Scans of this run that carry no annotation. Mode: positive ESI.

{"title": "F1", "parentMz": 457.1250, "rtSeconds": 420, "mass_to_charge": [133.0361, 149.0248, 171.0511, 189.0546, 190.0529, 193.0504, 193.0588, 207.0668, 233.0815, 251.0840, 251.0957, 297.0404, 298.0439, 339.0802, 341.0671, 342.0685, 342.0842, 399.0999], "RelativeIntensity": [45, 226, 40, 262, 35, 298, 96, 40, 33, 38, 49, 103, 45, 32, 999, 90, 35, 47]}

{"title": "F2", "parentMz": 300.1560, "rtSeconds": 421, "mass_to_charge": [91.0541, 107.0453, 107.0539, 127.0511, 129.0647, 131.0883, 135.0816, 136.0836, 145.0658, 172.0758, 173.0781, 181.0799, 187.1543, 200.0685, 218.1172, 222.9748, 254.1051, 282.1602], "RelativeIntensity": [47, 103, 114, 55, 48, 46, 999, 52, 63, 830, 89, 78, 45, 45, 79, 58, 47, 100]}

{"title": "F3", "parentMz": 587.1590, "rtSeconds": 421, "mass_to_charge": [149.0256, 157.0453, 189.0558, 207.0682, 208.0727, 309.1477, 339.0842, 355.0791, 355.0956, 356.0854, 363.1133, 364.1080, 413.1255, 414.1288, 481.2555, 507.0457, 516.7908, 569.1583], "RelativeIntensity": [332, 105, 168, 999, 66, 117, 69, 401, 133, 121, 187, 68, 932, 100, 94, 73, 113, 66]}

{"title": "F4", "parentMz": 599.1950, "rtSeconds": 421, "mass_to_charge": [89.0532, 189.0576, 203.1869, 207.0691, 228.1939, 251.0988, 265.1038, 265.1133, 279.1292, 284.0760, 306.1612, 335.1093, 394.1452, 416.9195, 465.3362, 479.1620, 498.1570, 581.2993], "RelativeIntensity": [209, 292, 222, 438, 216, 228, 688, 928, 190, 254, 330, 558, 431, 279, 279, 999, 469, 235]}

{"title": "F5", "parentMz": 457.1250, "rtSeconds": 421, "mass_to_charge": [95.0918, 121.0340, 149.0218, 150.0279, 189.0579, 193.0496, 198.1467, 251.0938, 274.2001, 297.0393, 337.1841, 341.0659, 341.0844, 342.0720, 373.7192, 376.1448, 399.1104, 400.1181], "RelativeIntensity": [100, 75, 374, 63, 521, 240, 72, 124, 68, 224, 69, 999, 246, 232, 73, 76, 144, 66]}

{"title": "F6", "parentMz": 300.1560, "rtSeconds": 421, "mass_to_charge": [85.0861, 107.0500, 108.0548, 119.0930, 121.1046, 134.0298, 135.0761, 135.0855, 148.1172, 167.0788, 172.0692, 172.0771, 172.0860, 200.1115, 203.0741, 259.2478, 268.0044, 286.2954], "RelativeIntensity": [128, 589, 220, 158, 128, 132, 738, 999, 145, 119, 303, 783, 459, 136, 198, 141, 163, 242]}

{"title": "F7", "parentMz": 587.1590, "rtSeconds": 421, "mass_to_charge": [125.0959, 149.0220, 157.0558, 173.1122, 189.0580, 207.0674, 247.0966, 297.0390, 355.0808, 356.0874, 364.1012, 364.1183, 413.1245, 414.1274, 414.1556, 542.3047, 545.8027, 569.1819], "RelativeIntensity": [99, 180, 116, 135, 208, 999, 163, 232, 194, 107, 111, 258, 758, 137, 121, 116, 182, 104]}

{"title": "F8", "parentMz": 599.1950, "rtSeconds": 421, "mass_to_charge": [133.0845, 166.1005, 179.0369, 189.0565, 207.0655, 265.1031, 265.1127, 279.1800, 322.0635, 352.1765, 352.2079, 420.3240, 474.2540, 479.1541, 482.1819, 515.3275, 536.3306, 571.3088], "RelativeIntensity": [209, 185, 176, 267, 377, 999, 969, 209, 168, 226, 209, 234, 308, 599, 246, 168, 230, 213]}

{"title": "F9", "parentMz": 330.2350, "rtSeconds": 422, "mass_to_charge": [74.0601, 116.0707, 117.0741, 270.2433, 271.2480], "RelativeIntensity": [36, 999, 31, 837, 109]}

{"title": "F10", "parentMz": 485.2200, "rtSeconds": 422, "mass_to_charge": [133.0879, 138.0956, 143.0836, 149.0281, 152.1079, 152.1192, 180.1767, 199.0995, 207.0656, 209.1159, 227.1292, 229.0744, 363.1343, 393.1986, 397.2174, 398.1387, 445.1864, 468.3081], "RelativeIntensity": [533, 265, 204, 325, 233, 436, 243, 276, 999, 204, 373, 218, 233, 247, 209, 359, 238, 208]}

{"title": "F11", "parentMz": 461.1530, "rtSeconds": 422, "mass_to_charge": [157.0966, 207.0644, 215.1281, 229.0514, 237.0533, 237.1057, 237.1192, 247.1048, 250.1915, 265.1069, 265.1203, 266.1181, 282.2747, 304.2294, 379.1094, 399.2945, 403.0916, 424.1843], "RelativeIntensity": [117, 220, 275, 293, 117, 452, 194, 191, 143, 999, 225, 111, 169, 110, 139, 132, 135, 139]}

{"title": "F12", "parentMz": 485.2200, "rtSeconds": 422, "mass_to_charge": [89.0496, 93.0688, 99.0556, 121.0675, 124.0748, 124.0892, 131.0939, 138.0869, 144.0779, 149.0268, 152.1073, 156.1068, 168.1119, 181.1270, 207.0615, 207.0729, 363.1318, 410.2462], "RelativeIntensity": [375, 260, 709, 801, 340, 271, 352, 350, 295, 357, 999, 284, 255, 403, 338, 303, 993, 318]}

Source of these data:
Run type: blank
Title: CoverCrop RootExudates LCMS/MS DDA
MassIVE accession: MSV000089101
